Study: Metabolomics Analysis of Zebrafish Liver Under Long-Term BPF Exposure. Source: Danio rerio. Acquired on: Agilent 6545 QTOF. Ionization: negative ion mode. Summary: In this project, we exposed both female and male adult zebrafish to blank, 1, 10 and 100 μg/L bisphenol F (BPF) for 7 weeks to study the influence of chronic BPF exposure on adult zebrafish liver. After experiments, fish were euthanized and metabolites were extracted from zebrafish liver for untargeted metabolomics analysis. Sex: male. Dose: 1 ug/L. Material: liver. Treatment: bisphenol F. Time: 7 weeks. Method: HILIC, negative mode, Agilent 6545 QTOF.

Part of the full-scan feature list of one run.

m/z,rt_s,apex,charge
114.0,393,4.3e2,-
105.9,395,3.6e2,-
89.0,396,3.5e2,-
488.2,397,3.8e2,-
221.1,397,3.7e2,-
533.1,398,5.0e2,-
278.0,398,4.5e2,-
101.0,399,3.6e2,-
551.1,399,3.4e2,-
83.0,401,4.9e2,-
221.1,407,3.4e2,-
258.0,408,4.9e2,-
152.5,408,3.1e2,-
105.9,409,3.4e2,-
159.0,414,3.7e2,-
320.0,415,4.6e2,-
114.0,419,4.0e2,-
115.1,419,3.1e2,-
85.0,419,2.6e2,-
134.0,421,4.1e2,-
101.0,422,3.6e2,-
124.0,424,4.2e2,-
168.0,425,4.2e2,-
122.0,425,3.1e2,-
548.2,426,4.0e2,-
115.1,426,3.9e2,-
96.0,428,4.1e2,-
234.1,429,3.2e2,-
560.9,429,2.8e2,-
557.1,430,4.4e2,-
193.0,431,5.0e2,-
83.0,431,4.4e2,-
129.0,433,4.2e2,-
536.1,433,3.5e2,-
115.1,433,3.2e2,-
229.0,434,3.7e2,-
194.9,436,4.7e2,-
166.1,437,3.8e2,-
173.0,438,3.6e2,-
240.0,440,3.2e2,-
